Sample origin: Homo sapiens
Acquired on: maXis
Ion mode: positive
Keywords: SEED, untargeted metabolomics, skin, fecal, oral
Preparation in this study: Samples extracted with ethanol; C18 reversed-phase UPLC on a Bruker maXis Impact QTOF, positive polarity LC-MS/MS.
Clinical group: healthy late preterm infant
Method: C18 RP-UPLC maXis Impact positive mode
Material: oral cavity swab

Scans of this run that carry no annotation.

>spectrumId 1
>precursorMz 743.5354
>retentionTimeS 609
117.091/94, 175.133/84, 389.251/84, 438.291/90, 447.294/86,
467.312/84, 496.336/89, 505.335/85, 621.427/100, 737.508/90

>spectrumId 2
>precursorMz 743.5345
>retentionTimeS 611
117.093/71, 175.135/72, 389.253/68, 438.288/71, 447.293/100,
467.311/85, 496.335/79, 505.339/60, 621.420/76, 679.462/57

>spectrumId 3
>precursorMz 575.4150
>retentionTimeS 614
87.046/16, 108.087/32, 117.092/37, 137.107/17, 157.124/26,
175.135/18, 389.256/23, 447.299/18, 563.386/16, 575.420/100

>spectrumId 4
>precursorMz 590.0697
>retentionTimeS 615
117.092/5, 174.073/8, 203.094/5, 232.117/6, 249.064/5,
389.253/4, 447.295/6, 505.341/5, 563.381/4, 590.069/100

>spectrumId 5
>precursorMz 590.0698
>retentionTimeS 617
155.079/4, 174.073/4, 203.094/6, 232.115/6, 249.065/7,
389.254/5, 447.291/5, 505.335/6, 563.379/7, 590.069/100

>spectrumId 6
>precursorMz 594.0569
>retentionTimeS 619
174.073/25, 203.095/19, 209.032/16, 249.063/19, 505.334/14,
563.382/16, 590.403/37, 590.738/100, 591.071/54, 591.406/22

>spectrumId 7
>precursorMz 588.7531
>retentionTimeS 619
174.073/65, 203.095/68, 232.114/100, 331.209/37, 389.252/55,
447.299/70, 467.311/36, 505.336/51, 558.022/39, 563.380/34

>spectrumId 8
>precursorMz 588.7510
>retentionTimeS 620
117.093/55, 174.072/57, 203.096/54, 232.116/100, 249.063/59,
290.158/64, 447.292/86, 505.336/52, 558.019/57, 586.051/45

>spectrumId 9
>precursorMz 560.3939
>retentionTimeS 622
89.062/3, 115.967/2, 133.083/6, 144.081/5, 166.092/3,
177.116/7, 203.090/3, 560.392/100

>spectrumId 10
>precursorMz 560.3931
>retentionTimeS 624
166.090/5, 188.106/7, 525.289/5, 560.393/100

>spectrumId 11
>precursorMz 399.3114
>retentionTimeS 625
115.963/6, 116.971/3, 117.961/2, 118.966/3, 144.140/4,
396.426/20, 397.283/3, 397.362/4, 397.423/11, 399.310/100

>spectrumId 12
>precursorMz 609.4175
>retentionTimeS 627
117.091/5, 174.072/6, 203.093/4, 232.117/7, 389.254/7,
409.272/4, 447.297/6, 505.337/6, 563.376/7, 609.416/100
